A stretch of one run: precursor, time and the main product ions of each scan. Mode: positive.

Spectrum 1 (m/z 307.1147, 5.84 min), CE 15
Dominant, >70%: [156.0769]
Major, 30-70%: [108.0491, 156.0115, 209.8733, 248.1638, 250.9041]
Minor, 10-30%: [103.0418, 117.0714, 132.0945, 149.0948, 168.8325, 204.0209, 209.0999, 209.1087, 221.1312, 227.8856, 228.1476, 228.1767, 229.1278, 244.0597, 250.8990, 268.9105]

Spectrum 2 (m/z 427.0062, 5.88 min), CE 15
Dominant, >70%: [347.0521]
Major, 30-70%: [121.0993, 227.1834, 347.0455, 389.0557]
Minor, 10-30%: [125.9364, 182.9915, 193.0861, 220.0265, 227.9855, 235.0383, 240.0161, 267.0819, 282.0110, 283.0787, 303.0915, 304.0816, 314.1671, 390.2996, 391.8197, 400.7000, 414.2825]

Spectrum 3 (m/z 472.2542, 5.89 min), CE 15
Dominant, >70%: [297.1671]
Major, 30-70%: [331.9153]
Minor, 10-30%: [117.0706, 139.0036, 154.0437, 171.1146, 178.9894, 184.1177, 216.0495, 221.1035, 227.1372, 228.0945, 229.1305, 267.1284, 295.0835, 296.1244, 298.1653, 347.8087, 349.2332, 367.7116, 368.2169, 369.2128]

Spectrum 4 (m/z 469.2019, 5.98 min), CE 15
Dominant, >70%: [293.1710]
Minor, 10-30%: [294.1755]
Trace, <10%: [152.1831, 193.1150, 195.1073, 412.2992, 428.4251, 447.8669]

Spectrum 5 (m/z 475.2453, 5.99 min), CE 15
Dominant, >70%: [301.1387]
Minor, 10-30%: [303.0904, 303.1202, 475.2442]
Trace, <10%: [130.0508, 153.0171, 153.0226, 181.0283, 204.1041, 260.7267, 282.2152, 285.1132, 300.1369, 303.1270, 306.1322, 353.2473, 423.7337]

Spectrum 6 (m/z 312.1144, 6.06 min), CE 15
Dominant, >70%: [123.0767, 312.1144]
Minor, 10-30%: [144.0548, 151.0627, 253.0603]
Trace, <10%: [124.0800, 133.0581, 254.0629]

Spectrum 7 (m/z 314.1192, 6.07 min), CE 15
Dominant, >70%: [123.0771, 124.0796]
Major, 30-70%: [314.1189]
Minor, 10-30%: [151.0623, 152.0661, 254.0597, 254.0699]
Trace, <10%: [124.0457, 125.0830, 131.0392, 133.0556, 144.0528, 144.0580, 145.0570, 253.0564]

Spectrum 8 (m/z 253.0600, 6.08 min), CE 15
Dominant, >70%: [167.2127]
Minor, 10-30%: [105.0336, 116.0207, 127.0136, 130.0354, 131.0093, 133.0549, 135.0705, 144.0440, 148.0615, 148.9589, 151.8518, 167.0320, 168.9993, 170.9570, 174.8085, 181.9353, 206.9969]
Trace, <10%: [120.0423, 121.0595, 128.0201, 128.8882]

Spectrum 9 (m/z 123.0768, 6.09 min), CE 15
Dominant, >70%: [119.3687]
Trace, <10%: [121.0475]

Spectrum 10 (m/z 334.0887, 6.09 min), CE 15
Dominant, >70%: [121.0365, 133.0216, 174.9101, 202.9120, 241.0328, 271.1219]
Major, 30-70%: [105.0347, 122.9118, 144.9262, 159.0342, 162.9883, 167.0164, 168.0257, 180.9888, 189.1008, 200.9659, 208.9085, 210.9225, 246.9791, 247.0647, 254.9788, 293.9814]

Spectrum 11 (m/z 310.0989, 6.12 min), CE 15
Dominant, >70%: [144.0546, 310.0987]
Major, 30-70%: [105.0356, 121.0616, 131.0429]
Minor, 10-30%: [107.0507, 251.0451]
Trace, <10%: [103.0053, 106.0389, 107.0147, 115.0176, 116.0252, 122.0647, 123.0776, 129.0372, 132.0465, 145.0587, 149.0448, 149.0493, 156.0250, 156.9966, 252.0471]

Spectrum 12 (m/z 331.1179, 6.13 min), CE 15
Dominant, >70%: [253.1122, 331.1172]
Major, 30-70%: [119.0472, 143.0379, 144.0429, 145.0555, 155.0362, 157.0503, 162.0487, 167.0286]
Minor, 10-30%: [128.0203, 145.0182, 157.0146, 159.0322, 159.0666, 172.0633, 185.0315, 187.0490, 189.0646, 207.0179, 272.9839, 310.1018]

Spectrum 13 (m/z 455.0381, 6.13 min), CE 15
Dominant, >70%: [279.0643]
Major, 30-70%: [278.0928, 279.1006]
Minor, 10-30%: [111.0086, 174.1044, 187.0803, 279.1066, 280.0670, 315.0078, 392.4475, 417.0277, 455.0357]
Trace, <10%: [105.0343, 207.0722, 213.0271, 221.0840, 234.0481, 293.0370, 344.3743, 370.9524, 371.9961, 414.0043]

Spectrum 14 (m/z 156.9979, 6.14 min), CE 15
Dominant, >70%: [115.0166]
Major, 30-70%: [141.0240]
Minor, 10-30%: [117.0324, 129.0249, 130.0365, 131.0011, 142.0340]
Trace, <10%: [128.0210, 130.1433]

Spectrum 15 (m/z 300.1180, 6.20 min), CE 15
Dominant, >70%: [139.0559]
Major, 30-70%: [144.0476, 241.0498]
Minor, 10-30%: [105.0310, 109.0571, 115.0285, 121.0528, 142.0212, 143.0303, 144.0405, 152.9987, 162.0249, 172.0153, 174.9177, 180.0086, 180.9814, 188.9801, 195.0196, 220.1830, 226.9820, 230.0268, 254.1095]

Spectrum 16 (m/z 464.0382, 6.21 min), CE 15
Dominant, >70%: [202.9890, 288.0432]
Minor, 10-30%: [289.0463]
Trace, <10%: [115.0090, 137.0060, 159.9897, 170.9775, 203.9922, 209.0022, 252.9732]

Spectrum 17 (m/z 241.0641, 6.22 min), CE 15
Dominant, >70%: [107.0069, 151.9764, 167.0035, 210.0477]
Major, 30-70%: [105.9983, 110.9321, 122.9968, 135.0278, 137.9991, 141.0117, 143.0294, 144.0347, 149.0390, 156.0124, 161.0672, 163.0854, 166.0089, 168.0053, 171.0094, 182.0306, 185.0259, 205.0756]

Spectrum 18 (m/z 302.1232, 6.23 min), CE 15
Dominant, >70%: [105.0287]
Major, 30-70%: [118.0177, 119.0368, 121.0436, 132.0006, 133.9940, 159.0530, 166.0185, 169.0200, 172.0425, 173.9465, 174.9664, 175.0441, 189.0517, 190.0493, 201.0563, 201.9489, 236.1136, 243.0562, 266.1029]
Minor, 10-30%: [169.0360, 273.0214]

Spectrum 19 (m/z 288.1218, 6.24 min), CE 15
Dominant, >70%: [137.0076]
Major, 30-70%: [105.0272, 107.0075, 118.0300, 128.0105, 161.0692, 169.0355, 173.0647, 180.0298, 202.9882]
Minor, 10-30%: [117.9948, 124.9768, 146.9973, 160.9396, 163.0129, 204.0041, 223.0171, 235.9896, 244.9599, 246.2267, 259.0569, 269.0827]

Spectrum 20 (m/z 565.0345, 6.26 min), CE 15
Dominant, >70%: [389.0730, 565.0347]
Minor, 10-30%: [390.0766]

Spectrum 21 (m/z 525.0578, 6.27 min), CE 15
Dominant, >70%: [301.0956, 348.0774]
Major, 30-70%: [102.0511, 283.0926, 295.0884, 313.0933, 331.0956]
Minor, 10-30%: [107.0438, 143.0294, 171.0474, 187.0742, 226.0900, 227.0899, 237.0682, 253.0898, 267.1027, 277.0824, 302.0967, 319.0915, 319.0994, 349.0781, 351.0711]

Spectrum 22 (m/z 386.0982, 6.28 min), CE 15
Dominant, >70%: [105.0266, 242.9006]
Major, 30-70%: [120.0304, 123.9094, 126.9191, 131.0337, 139.1072, 141.1108, 147.0583, 152.1140, 158.9855, 161.0685, 186.0172, 190.9980, 198.7872, 249.8726, 258.2720, 263.0995, 271.9874, 312.9121, 325.9830, 358.9374]

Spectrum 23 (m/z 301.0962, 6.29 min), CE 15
Dominant, >70%: [111.0724, 126.9225, 144.0463, 214.9041, 228.0598, 237.0296, 256.9955]
Major, 30-70%: [121.0173, 123.9329, 138.9483, 140.9491, 145.0479, 156.0282, 171.0479, 186.9310, 199.0695, 203.7733, 221.8670, 223.0847, 255.1128, 270.9930, 273.0493]

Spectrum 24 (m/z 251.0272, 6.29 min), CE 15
Dominant, >70%: [115.0104, 168.0248]
Major, 30-70%: [107.0447, 109.0568, 110.0153, 110.9330, 120.0318, 128.0129, 131.0344, 136.9219, 141.0148, 149.8449, 154.0121, 157.0397, 159.0522, 161.0694, 167.8502, 169.0335, 178.0050, 182.0358]
Minor, 10-30%: [180.0086, 215.0974]

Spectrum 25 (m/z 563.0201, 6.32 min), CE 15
Dominant, >70%: [387.0591]
Major, 30-70%: [563.0206]
Minor, 10-30%: [388.0624]
Trace, <10%: [265.0776, 389.0732]

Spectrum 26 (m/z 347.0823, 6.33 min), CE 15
Dominant, >70%: [155.0236, 161.0310, 171.0487, 311.0734, 329.0775, 347.0826]
Major, 30-70%: [105.0293, 130.9954, 145.0040, 150.0777, 173.0244, 175.0434, 183.0416, 195.0387, 201.0457, 209.0505, 211.0641, 227.0544, 243.0764, 244.0822, 294.0695, 299.0866]

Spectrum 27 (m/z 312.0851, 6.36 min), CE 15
Dominant, >70%: [144.0445]
Major, 30-70%: [107.0434, 109.0568, 123.0688, 151.0515, 253.0417]
Minor, 10-30%: [105.0275, 107.0054, 108.0018, 119.0390, 131.0327, 133.0487, 140.9987, 156.0126, 157.0179, 169.0341, 169.0546, 217.9356, 246.0066, 255.1020, 272.9388, 309.6887]

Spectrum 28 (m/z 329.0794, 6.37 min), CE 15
Dominant, >70%: [311.2990]
Major, 30-70%: [102.9959, 107.0094, 121.0172, 135.0639, 144.0462, 145.0428, 153.0679, 160.9274, 161.9323, 169.1117, 191.0312, 203.0226, 249.0162, 257.2336, 312.1332]
Minor, 10-30%: [104.0210, 152.0525, 167.0164, 173.9067, 216.1949, 312.0743]

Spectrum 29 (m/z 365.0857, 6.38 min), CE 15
Dominant, >70%: [202.9886]
Major, 30-70%: [165.0410, 288.0412]
Minor, 10-30%: [103.0125, 124.0325, 130.0357, 135.0246, 137.0053, 151.0398, 159.9886, 160.9943, 167.0038, 170.9751, 172.0514, 175.0058, 187.9694, 197.9198, 203.9917, 214.8944, 251.9920, 308.9825, 335.9846]

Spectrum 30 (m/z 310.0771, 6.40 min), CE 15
Dominant, >70%: [109.0580, 310.0776]
Major, 30-70%: [144.0454, 156.0154, 253.0432]
Minor, 10-30%: [105.0284, 121.0514, 121.0550, 131.0331, 132.1362, 149.0365, 151.0524, 268.7534, 271.7164, 285.2494]
Trace, <10%: [101.1176, 107.0442, 115.8912, 125.8835, 179.8052, 296.3177, 301.6836]

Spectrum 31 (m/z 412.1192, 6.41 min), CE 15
Dominant, >70%: [103.0128, 141.8701, 237.0475]
Major, 30-70%: [105.0286, 120.0295, 120.0332, 135.0253, 141.0102, 159.0547, 169.0339, 173.0678, 228.1868, 235.0376, 236.0459, 241.0634, 311.1447, 324.9985, 337.1145, 353.1901]
Minor, 10-30%: [145.0432, 161.0712, 237.0559]

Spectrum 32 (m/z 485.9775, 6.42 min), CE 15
Dominant, >70%: [162.0470]
Major, 30-70%: [310.0160, 310.0235, 311.0192, 450.4207]
Minor, 10-30%: [162.0543, 169.0000, 176.9541, 179.0040, 199.0937, 209.0662, 228.9892, 308.9890, 379.0876, 422.0300, 441.9142, 454.0325, 462.9882, 463.4770, 467.9991, 468.0783, 472.0374]

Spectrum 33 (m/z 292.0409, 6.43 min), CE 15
Dominant, >70%: [105.0316, 115.9696]
Major, 30-70%: [107.0421, 111.0720, 125.9587, 128.0119, 131.0336, 132.0277, 142.0225, 150.0421, 152.0012, 153.9498, 162.0350, 168.0278, 169.0323, 171.9751, 179.1067, 181.0308, 183.9258, 201.9776, 230.0617, 288.0070]

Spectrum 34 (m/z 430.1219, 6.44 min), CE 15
Dominant, >70%: [256.9773]
Major, 30-70%: [152.9559]
Minor, 10-30%: [103.0127, 105.0270, 191.0293, 236.9760, 254.9942, 389.0043]
Trace, <10%: [117.0233, 125.9217, 130.9977, 152.9646, 158.0406, 173.0628, 192.0735, 201.0417, 225.0700, 240.0013, 270.0039, 340.8203, 366.0152, 389.9957]

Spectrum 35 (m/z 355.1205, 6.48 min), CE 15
Dominant, >70%: [119.1340, 135.0637, 355.1183]
Major, 30-70%: [107.0437, 109.0586, 119.0379, 131.0328, 133.0467, 145.0434, 145.0482, 159.0528, 197.0512, 213.0779]
Minor, 10-30%: [105.0282, 108.0478, 110.9822, 121.0164, 144.0400, 169.0369, 185.0595, 199.0724, 212.0738]

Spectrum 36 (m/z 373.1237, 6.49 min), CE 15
Dominant, >70%: [355.1182]
Major, 30-70%: [145.0441, 199.0680, 356.1241]
Minor, 10-30%: [105.0284, 107.0432, 119.0392, 129.0182, 131.0326, 133.0473, 135.0638, 143.0271, 147.0566, 172.0557, 187.0744, 215.0899, 229.0673, 247.0672, 247.9652, 261.0795, 319.1146, 373.1253]

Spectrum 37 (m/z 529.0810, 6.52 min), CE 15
Dominant, >70%: [353.0920]
Major, 30-70%: [275.0243]
Minor, 10-30%: [162.0506, 192.9541, 263.2532, 293.0268, 320.1388, 352.0836, 353.0294, 355.0350, 355.0501]
Trace, <10%: [248.9779, 256.1123, 264.8599, 274.1000, 276.0218, 289.0304, 319.6734, 332.9310, 354.0951, 354.1137, 489.1293]

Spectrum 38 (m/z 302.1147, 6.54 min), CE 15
Dominant, >70%: [302.1153]
Major, 30-70%: [243.0651]
Minor, 10-30%: [123.0714, 144.0456, 244.0670]
Trace, <10%: [118.0238, 127.8600, 131.9346, 135.0282, 137.0507, 141.0699, 145.0485, 153.9627, 159.0785, 183.0426, 192.9573, 200.9802, 243.2860, 265.3110, 265.9774, 269.1104, 290.0072]

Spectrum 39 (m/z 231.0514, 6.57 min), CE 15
Dominant, >70%: [137.0400]
Major, 30-70%: [107.0431, 141.0151]
Minor, 10-30%: [130.9963, 135.0637, 142.0228, 145.0422, 150.8591, 169.0311, 197.0198]
Trace, <10%: [110.0289, 131.0072, 131.0246, 131.0361, 150.8521, 157.0271, 157.0398, 157.1741, 170.9853, 174.0591, 186.0523, 187.0434]

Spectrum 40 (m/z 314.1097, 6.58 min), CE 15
Dominant, >70%: [314.1094]
Minor, 10-30%: [109.0595, 135.0642, 144.0468, 153.0682, 255.0593]
Trace, <10%: [102.0526, 102.9976, 107.0442, 109.0565, 109.9934, 111.0417, 133.0491, 141.0156, 154.0682, 162.0517, 165.0079, 170.9981, 178.0281, 187.0039, 225.0803, 256.0648]

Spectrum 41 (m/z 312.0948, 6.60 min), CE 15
Dominant, >70%: [312.0939]
Major, 30-70%: [144.0461, 253.0440]
Minor, 10-30%: [105.0294, 123.0686, 255.0615]
Trace, <10%: [107.0455, 108.0023, 109.0213, 109.0585, 121.0159, 129.0302, 133.0496, 145.0452, 145.0495, 151.0516, 153.0674, 154.0029, 156.0164, 172.9902, 254.0479, 297.7079]

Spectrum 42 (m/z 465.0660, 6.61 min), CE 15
Dominant, >70%: [271.1011, 289.0304]
Major, 30-70%: [203.0626, 273.1071, 289.0997]
Minor, 10-30%: [105.0279, 115.0134, 143.0292, 147.0598, 159.0184, 169.0383, 172.9251, 186.1455, 189.0520, 208.1404, 272.1024, 273.0126, 275.0243, 290.0306, 290.1088, 329.0771, 364.9946]

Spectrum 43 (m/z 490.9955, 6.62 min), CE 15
Dominant, >70%: [315.0347]
Major, 30-70%: [135.0977, 146.0515, 169.0005, 189.9384, 196.9156, 201.0514, 205.1032, 225.0809, 239.9133, 267.9767, 270.9559, 310.0911, 311.9641, 314.0529, 315.0213, 317.0883, 325.0034, 336.9540, 378.3598, 409.7979, 481.4049]

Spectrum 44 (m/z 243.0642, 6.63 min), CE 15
Dominant, >70%: [122.9985, 142.0200, 143.0312, 163.0088, 199.0062]
Major, 30-70%: [105.0294, 107.0445, 121.0433, 128.0116, 129.0163, 130.8845, 133.0484, 142.0121, 145.0466, 147.0571, 152.9620, 159.0519, 169.0364, 170.9953, 180.9847, 194.0337, 229.9749]

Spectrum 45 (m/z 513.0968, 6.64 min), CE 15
Dominant, >70%: [123.0338, 273.0077, 316.2878, 336.9471, 339.0721]
Major, 30-70%: [181.9527, 187.0046, 194.0412, 217.0218, 256.2916, 275.0168, 279.9826, 281.0327, 284.7253, 291.0103, 302.1216, 336.9996, 337.0342, 372.0113, 415.8763, 423.1805, 497.0978]

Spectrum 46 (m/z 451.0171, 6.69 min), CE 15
Dominant, >70%: [277.1384]
Major, 30-70%: [169.1043, 189.1665, 199.0192, 225.9014, 275.1243, 275.1556, 275.1646, 312.2128, 349.0248]
Minor, 10-30%: [121.1028, 170.1067, 173.0929, 256.2145, 257.1504, 276.1621, 277.1743, 279.1574, 309.0961, 312.0847, 340.1533, 387.0937]

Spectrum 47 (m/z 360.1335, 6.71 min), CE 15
Dominant, >70%: [161.1339, 253.7688, 281.1430, 358.2893]
Major, 30-70%: [101.9313, 120.0886, 124.9926, 133.0999, 136.0880, 140.0027, 143.9949, 149.0967, 151.0743, 155.0681, 164.0003, 191.0709, 228.1818, 234.0885, 242.1647, 286.0463, 290.2088, 317.1245]

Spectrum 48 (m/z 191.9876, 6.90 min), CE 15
Dominant, >70%: [173.1320]
Major, 30-70%: [105.0430, 107.0532, 116.0639, 121.1374, 135.1166, 138.0645, 147.0518, 149.0981, 151.1071, 157.0989, 175.0595, 178.0749, 180.0948, 189.0693]

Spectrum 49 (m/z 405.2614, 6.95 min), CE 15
Dominant, >70%: [191.0777, 200.1706, 207.0697, 210.1525, 268.1814, 282.0623, 287.0233, 387.2174, 397.0970, 405.2599]
Major, 30-70%: [110.0699, 119.0824, 121.1037, 140.0026, 165.9468, 200.0106, 247.1501, 253.8813, 263.0971, 275.3053, 359.1685, 365.1606]

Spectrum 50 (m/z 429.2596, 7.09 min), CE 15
Dominant, >70%: [429.2558, 429.2637]
Trace, <10%: [129.1708, 157.0994, 159.1221, 172.2071, 175.1130, 187.1490, 191.1768, 210.1229, 235.1033, 245.0744, 247.0827, 249.2942, 253.1965, 256.1371, 264.2819, 268.1724, 276.9383, 277.1363, 393.1554, 403.2437]

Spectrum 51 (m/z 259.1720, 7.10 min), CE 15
Dominant, >70%: [133.1003, 135.8735, 209.1128]
Major, 30-70%: [103.0539, 107.0850, 115.0532, 129.0677, 148.9342, 159.1763, 163.9846, 164.9969, 165.0322, 184.0743, 185.1333, 188.8619, 199.0095, 205.1000]

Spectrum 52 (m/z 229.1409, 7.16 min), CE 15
Dominant, >70%: [147.1019, 229.1387]
Major, 30-70%: [128.0616, 132.0760, 148.9090, 150.9481, 152.0416, 172.0909, 189.1636]
Minor, 10-30%: [109.0023, 116.0611, 128.9125, 132.9050, 139.0087, 150.9713, 151.0408, 159.1166, 188.1050, 197.0412, 221.0434]

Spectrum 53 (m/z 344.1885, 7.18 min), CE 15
Dominant, >70%: [287.9174, 312.0596]
Major, 30-70%: [109.1003, 167.0367, 167.1059, 174.1238, 201.1674, 205.0558, 215.0150, 225.1725, 243.0472, 273.0728, 299.1743, 330.0749, 344.1892]
Minor, 10-30%: [164.9390, 328.1824]

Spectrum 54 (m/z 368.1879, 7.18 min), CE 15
Dominant, >70%: [121.1007, 182.1140]
Major, 30-70%: [105.0722, 107.0827, 123.1161, 125.0963, 128.0627, 132.0129, 133.9788, 136.9199, 149.1064, 186.1338, 187.9969, 228.9732, 241.8430, 272.0480, 278.1743, 289.1502, 323.1858, 327.1914, 334.2270, 351.1810]

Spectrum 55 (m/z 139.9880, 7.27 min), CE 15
Dominant, >70%: [127.0545, 128.0035]
Major, 30-70%: [101.9577, 115.0532, 116.9702, 117.9638, 125.8785, 128.0125, 128.0655, 128.0777, 130.0199]

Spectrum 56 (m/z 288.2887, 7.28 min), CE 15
Dominant, >70%: [121.9815, 152.1007, 220.8387, 269.1876, 288.2852]
Major, 30-70%: [103.0547, 105.0686, 106.0852, 111.8940, 114.9626, 115.9128, 117.0734, 145.0618, 171.9586, 172.0494, 176.0738, 185.1625, 210.1249, 230.1555, 231.1246, 271.1324, 275.0918]

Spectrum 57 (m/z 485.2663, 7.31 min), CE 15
Dominant, >70%: [162.1117]
Minor, 10-30%: [103.0403, 162.1777, 244.2533, 284.1685, 312.1913, 337.3310, 427.9572, 485.2701]
Trace, <10%: [105.0705, 168.0015, 185.0949, 223.1083, 281.1461, 291.1658, 291.1888, 311.1879, 324.3122, 336.0534, 353.2157, 373.1981, 426.1893]

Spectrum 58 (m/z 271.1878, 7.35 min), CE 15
Dominant, >70%: [114.8698, 202.8698, 260.1407, 271.1847]
Major, 30-70%: [103.1266, 107.1032, 118.9762, 121.0665, 128.9084, 133.9055, 145.9105, 153.0239, 161.8344, 175.9225, 197.0629, 211.9691, 229.1919, 234.1220, 255.9009, 257.7291, 264.8802, 265.3199]

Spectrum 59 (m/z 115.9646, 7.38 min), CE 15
Dominant, >70%: [102.8674]

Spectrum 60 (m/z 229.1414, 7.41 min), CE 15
Dominant, >70%: [155.9760]
Major, 30-70%: [108.8427, 120.9912, 124.1047, 144.0788, 149.0358, 154.8859, 158.8302, 162.1609, 219.1558, 220.2817, 223.7716, 229.1384]
Minor, 10-30%: [108.0439, 116.0587, 130.8980, 147.0773, 180.1684, 189.0916, 189.7872, 190.1078, 211.2281]

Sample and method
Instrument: Waters SYNAPT G2-S
